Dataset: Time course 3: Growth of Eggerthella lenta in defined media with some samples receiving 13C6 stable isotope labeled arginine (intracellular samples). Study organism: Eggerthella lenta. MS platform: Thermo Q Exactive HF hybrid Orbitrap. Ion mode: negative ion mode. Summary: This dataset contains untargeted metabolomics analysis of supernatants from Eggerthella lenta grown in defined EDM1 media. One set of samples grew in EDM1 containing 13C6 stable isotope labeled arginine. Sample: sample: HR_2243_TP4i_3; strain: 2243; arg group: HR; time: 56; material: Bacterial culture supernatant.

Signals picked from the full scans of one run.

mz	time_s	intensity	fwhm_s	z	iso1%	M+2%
192.900	487	2.3e4	18	-	-	-
240.871	487	1.9e4	16	-	-	-
148.970	487	1.9e4	24	-	-	-
169.834	487	1.5e4	6	-	-	-
132.868	488	7.1e4	19	-	-	-
147.000	488	1.7e4	10	-	-	-
112.964	488	1.5e4	6	-	-	-
155.866	488	1.4e4	14	-	-	-
213.880	489	1.5e5	16	-	-	-
196.895	489	2.6e4	16	-	-	-
153.869	489	2.5e4	14	-	-	-
174.956	489	2.2e4	19	-	-	-
91.007	489	1.7e4	2	-	-	-
237.871	489	1.4e4	14	-	-	-
214.880	489	3.1e4	15	-	-	-
115.917	489	2.4e4	6	-	-	-
254.026	491	1.4e5	8	-	-	-
202.929	491	5.7e4	26	-	-	-
137.083	491	4.6e4	5	-	-	-
198.979	491	3.4e4	4	-	-	-
244.088	491	2.1e4	8	-	-	-
188.057	491	2.0e4	6	-	-	-
212.019	491	1.7e4	42	-	-	-
186.934	492	1.4e5	7	-	-	-
157.931	492	8.6e4	7	-	-	-
291.030	492	7.7e4	5	-	-	-
410.086	492	7.3e4	4	-	-	-
118.927	492	6.9e4	47	-	-	-
275.066	492	5.6e4	5	-	-	-
201.973	492	5.2e4	5	-	-	-
143.952	492	5.1e4	8	-	-	-
180.089	492	5.1e4	5	-	-	-
149.045	492	5.1e4	5	-	-	-
262.973	492	4.9e4	8	-	-	-
178.007	492	4.6e4	8	-	-	-
431.061	492	4.4e4	5	-	-	-
288.026	492	4.3e4	3	-	-	-
156.976	492	4.2e4	3	-	-	-
304.053	492	4.0e4	5	-	-	-
341.030	492	3.7e4	5	-	-	-
288.990	492	3.6e4	5	-	-	-
100.936	492	3.2e4	5	-	-	-
148.033	492	3.1e4	5	-	-	-
178.018	492	3.0e4	3	-	-	-
412.088	492	3.0e4	4	-	-	-
480.076	492	2.9e4	4	-	-	-
329.003	492	2.9e4	5	-	-	-
156.984	492	2.4e4	5	-	-	-
85.947	492	2.4e4	8	-	-	-
64.745	492	2.2e4	3	-	-	-
343.053	492	1.9e4	5	-	-	-
293.029	492	1.9e4	5	-	-	-
114.949	492	1.8e4	4	-	-	-
165.019	492	1.6e4	5	-	-	-
64.773	492	1.5e4	4	-	-	-
72.009	492	2.1e5	4	-	-	-
327.079	492	1.9e5	5	1	14	-
181.093	492	1.8e5	5	-	-	-
173.986	492	1.5e5	4	-	-	-
409.079	492	1.5e5	3	-	-	-
304.985	492	1.5e5	4	-	-	-
240.021	492	1.4e5	4	-	-	-
378.038	492	1.4e5	4	-	-	-
119.048	492	1.2e5	4	-	-	-
176.010	492	1.1e5	7	-	-	-
147.030	492	9.0e4	5	-	-	-
256.985	492	7.2e4	5	-	-	-
106.023	492	7.1e4	4	-	-	-
325.998	492	6.4e4	4	-	-	-
237.110	492	6.3e4	3	-	-	-
478.075	492	6.0e4	5	-	-	-
216.028	492	5.0e4	3	-	-	-
322.013	492	4.7e4	9	-	-	-
207.947	492	4.3e4	7	-	-	-
292.016	492	4.2e4	5	-	-	-
249.942	492	4.1e4	7	-	-	-
202.013	492	3.4e4	7	-	-	-
332.032	492	3.4e4	3	-	-	-
288.937	492	3.3e4	4	-	-	-
78.959	492	3.1e4	11	-	-	-
190.889	492	3.1e4	11	-	-	-
267.953	492	3.1e4	7	-	-	-
214.039	492	2.9e4	4	-	-	-
353.017	492	2.7e4	3	-	-	-
98.954	492	2.0e4	6	-	-	-
213.073	492	1.8e4	8	-	-	-
209.944	492	1.8e4	6	-	-	-
72.993	492	1.8e4	8	-	-	-
243.924	492	1.7e4	7	-	-	-
171.066	492	1.6e4	6	-	-	-
86.000	492	1.6e4	7	-	-	-
189.889	492	1.5e4	8	-	-	-
215.950	492	1.5e4	6	-	-	-
116.072	493	1.8e5	24	-	-	-
138.971	493	1.7e5	2	-	-	-
114.934	493	1.1e5	59	-	-	-
405.022	493	9.4e4	5	1	17	19
68.996	493	8.9e4	38	-	-	-
238.010	493	8.6e4	7	-	-	-
203.937	493	8.4e4	5	-	-	-
189.940	493	6.5e4	6	-	-	-
395.066	493	6.1e4	5	-	-	-
142.944	493	4.9e4	7	-	-	-
359.016	493	4.0e4	5	-	-	-
291.936	493	3.7e4	5	-	-	-
272.995	493	3.6e4	5	-	-	-
140.986	493	3.3e4	50	-	-	-
212.974	493	3.2e4	3	-	-	-
118.413	493	3.0e4	4	-	-	-
117.691	493	2.9e4	3	-	-	-
335.039	493	2.4e4	6	-	-	-
290.937	493	2.4e4	5	-	-	-
137.036	493	2.3e4	27	-	-	-
327.995	493	2.2e4	3	-	-	-
243.997	493	2.2e4	8	-	-	-
113.941	493	2.1e4	6	-	-	-
64.746	493	2.1e4	3	-	-	-
391.870	493	2.0e4	3	-	-	-
546.063	493	2.0e4	5	-	-	-
165.075	493	1.7e4	11	-	-	-
215.981	493	1.7e4	6	-	-	-
394.993	493	1.7e4	4	-	-	-
154.928	493	1.7e4	11	-	-	-
293.939	493	1.6e4	5	-	-	-
138.020	493	1.5e4	8	-	-	-
463.054	493	1.5e4	6	-	-	-
84.009	493	1.4e4	16	-	-	-
103.040	493	1.4e4	11	-	-	-
129.936	493	1.5e5	10	-	-	-
185.947	493	1.2e5	6	-	-	-
327.006	493	7.0e4	5	-	-	-
100.915	493	3.6e4	16	-	-	-
161.046	493	2.5e4	21	-	-	-
101.941	493	1.9e4	10	-	-	-
325.957	493	1.9e4	9	-	-	-
184.890	493	1.6e4	15	-	-	-
257.969	494	8.9e4	8	1	17	-
221.903	494	3.8e4	8	-	-	-
362.876	494	2.8e4	8	-	-	-
97.931	494	2.6e4	23	-	-	-
84.939	494	2.2e4	7	-	-	-
271.016	494	2.1e4	6	-	-	-
354.024	494	2.1e4	5	-	-	-
247.990	494	1.7e4	8	-	-	-
257.857	494	1.4e4	35	-	-	-
248.922	495	1.9e5	8	-	-	-
89.025	495	1.9e5	16	-	-	-
130.051	495	1.7e5	11	-	-	-
111.020	495	1.5e5	44	-	-	-
299.919	495	7.2e4	38	-	-	-
100.953	495	4.2e4	18	-	-	-
171.947	495	4.0e4	45	-	-	-
263.982	495	3.9e4	6	-	-	-
326.967	495	3.8e4	7	-	-	-
296.962	495	2.7e4	6	-	-	-
305.998	495	2.7e4	7	-	-	-
270.943	495	1.8e4	5	-	-	-
113.008	495	1.8e4	10	-	-	-
207.051	495	1.8e4	15	-	-	-
187.098	495	1.7e4	4	-	-	-
234.966	495	1.6e4	4	-	-	-
158.939	495	1.4e4	4	-	-	-
285.963	495	3.2e4	6	-	-	-
358.008	495	2.1e4	7	-	-	-
189.997	495	2.0e4	9	-	-	-
237.871	495	1.4e4	18	-	-	-
61.980	496	2.8e4	13	-	-	-
100.916	496	2.8e4	11	-	-	-
331.969	496	2.4e4	6	-	-	-
159.939	496	1.7e4	20	-	-	-
265.982	496	1.7e4	4	-	-	-
353.951	496	1.6e4	7	-	-	-
238.870	496	1.5e4	18	-	-	-
223.900	496	1.4e4	4	-	-	-
159.078	497	3.3e4	4	-	-	-
316.910	498	3.8e4	16	-	-	-
196.903	498	1.8e4	16	-	-	-
130.051	499	1.5e5	6	-	-	-
96.970	499	1.4e5	6	-	-	-
273.891	499	7.7e4	17	-	-	-
219.955	499	5.3e4	4	-	-	-
101.981	499	1.4e4	15	-	-	-
246.098	500	1.4e5	4	-	-	-
263.088	500	1.0e5	4	-	-	-
173.093	500	6.8e4	4	-	-	-
278.035	500	4.8e4	3	-	-	-
177.107	500	4.4e4	2	-	-	-
136.099	500	3.8e4	3	-	-	-
156.947	500	3.6e4	3	-	-	-
274.891	500	2.1e4	13	-	-	-
236.069	500	1.6e4	3	-	-	-
298.069	500	1.5e4	3	-	-	-
91.020	501	5.2e4	8	-	-	-
314.085	501	3.3e4	4	-	-	-
324.041	501	2.2e4	3	-	-	-
90.999	501	1.7e4	6	-	-	-
245.115	501	4.5e4	4	-	-	-
144.957	501	2.1e4	12	-	-	-
115.916	501	1.9e4	14	-	-	-
61.987	501	1.4e4	9	-	-	-
